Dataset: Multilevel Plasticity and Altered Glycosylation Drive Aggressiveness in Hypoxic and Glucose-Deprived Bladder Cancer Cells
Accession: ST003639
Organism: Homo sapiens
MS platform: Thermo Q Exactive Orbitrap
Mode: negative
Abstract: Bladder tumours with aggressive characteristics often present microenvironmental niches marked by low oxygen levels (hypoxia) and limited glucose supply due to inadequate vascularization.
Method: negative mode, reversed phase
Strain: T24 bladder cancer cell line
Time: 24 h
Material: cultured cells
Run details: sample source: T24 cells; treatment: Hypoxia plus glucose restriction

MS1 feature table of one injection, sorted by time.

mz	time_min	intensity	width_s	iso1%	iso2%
279.2337	12.20	3.9e4	9	-	-
140.9799	12.22	2.3e5	187	-	-
129.9750	12.22	1.3e5	28	-	-
529.3067	12.22	1.0e5	13	-	-
367.2170	12.22	6.3e4	9	-	-
750.5327	12.22	6.2e4	26	-	-
230.9866	12.22	5.7e4	9	-	-
84.0080	12.22	5.6e4	24	-	-
143.8541	12.22	5.0e4	9	-	-
102.9226	12.22	4.3e4	9	-	-
307.1959	12.24	8.9e4	17	-	-
182.9967	12.24	4.4e4	51	-	-
778.5562	12.24	4.4e4	21	-	-
172.0263	12.24	3.8e4	14	-	-
388.2541	12.26	4.1e5	14	25	-
125.8993	12.26	2.2e5	26	-	-
112.9540	12.26	1.8e5	5	-	-
146.0162	12.26	7.4e4	60	-	-
146.9713	12.26	6.1e4	45	-	-
573.3333	12.26	5.5e4	12	-	-
116.9614	12.26	4.3e4	21	-	-
748.5692	12.26	3.9e4	17	-	-
116.9327	12.29	5.7e4	17	-	-
303.2010	12.29	5.6e4	12	-	-
200.0326	12.29	4.3e4	13	-	-
160.9350	12.31	1.1e5	101	-	-
307.9949	12.31	7.8e4	224	-	-
533.2907	12.31	4.7e4	20	-	-
134.8883	12.33	1.0e5	10	-	-
149.0100	12.33	8.1e4	270	-	-
116.9233	12.33	6.4e4	34	-	-
182.9800	12.33	6.1e4	198	-	-
152.0347	12.33	5.9e4	54	-	-
199.0491	12.33	4.7e4	21	-	-
137.9859	12.35	5.4e5	202	-	-
144.9228	12.35	2.9e5	223	-	-
351.2529	12.35	2.2e5	13	-	-
151.0256	12.35	2.0e5	407	-	-
619.2912	12.35	8.5e4	81	-	-
143.8949	12.35	7.7e4	24	-	-
152.9858	12.35	7.3e4	104	-	-
352.2693	12.35	7.0e4	8	-	-
196.8531	12.35	6.0e4	64	-	-
219.1757	12.35	4.2e4	28	-	-
329.2709	12.37	5.7e5	8	18	-
368.2432	12.37	5.6e5	10	21	-
235.9886	12.37	3.8e5	52	-	-
567.5379	12.37	3.6e5	5	-	-
379.2536	12.37	3.2e5	9	27	-
174.0363	12.37	2.5e5	224	-	-
127.9147	12.37	2.4e5	43	-	-
459.3286	12.37	2.2e5	8	38	-
138.9700	12.37	2.0e5	84	-	-
159.0419	12.37	1.8e5	320	-	-
467.2618	12.37	1.6e5	8	-	-
319.2417	12.37	1.5e5	5	-	-
589.5202	12.37	1.4e5	7	-	-
420.3360	12.37	9.8e4	8	-	-
341.2236	12.37	7.5e4	5	-	-
505.3345	12.37	7.1e4	13	-	-
150.0416	12.37	6.0e4	25	-	-
299.1984	12.37	4.9e4	47	-	-
178.8434	12.37	4.6e4	10	-	-
153.8680	12.37	4.6e4	13	-	-
148.0256	12.37	4.5e4	26	-	-
203.0563	12.37	4.5e4	9	-	-
186.9822	12.37	3.8e4	12	-	-
146.9604	12.39	6.8e4	25	-	-
128.9127	12.39	6.3e4	9	-	-
145.0508	12.39	4.7e4	10	-	-
201.0164	12.39	4.1e4	26	-	-
429.3348	12.42	1.2e5	7	-	-
402.3155	12.42	7.2e4	7	-	-
163.9115	12.42	4.6e4	24	-	-
412.3446	12.44	1.9e5	8	-	-
391.3597	12.44	1.7e5	14	34	-
146.9605	12.44	4.5e4	7	-	-
93.0196	12.44	3.8e4	5	-	-
230.1402	12.46	6.1e4	55	-	-
134.8993	12.46	5.7e4	18	-	-
268.0059	12.46	5.0e4	41	-	-
520.7142	12.48	6.7e4	18	-	-
118.9319	12.48	6.4e4	226	-	-
156.9905	12.48	5.3e4	22	-	-
110.9749	12.48	4.5e4	13	-	-
155.0013	12.50	1.2e5	155	-	-
420.2440	12.50	6.5e4	12	-	-
206.9888	12.55	5.9e4	155	-	-
572.4816	12.57	1.8e5	16	40	32
483.2746	12.57	1.4e5	28	-	-
544.4520	12.57	1.0e5	12	-	-
507.7066	12.57	8.4e4	45	-	-
217.8494	12.57	5.6e4	18	-	-
208.9843	12.57	4.7e4	9	-	-
353.2167	12.57	4.6e4	16	-	-
325.0899	12.57	4.3e4	16	-	-
134.8520	12.57	4.1e4	10	-	-
381.2330	12.59	5.6e5	16	19	-
258.8348	12.59	4.6e5	33	-	-
571.4712	12.59	4.1e5	10	-	-
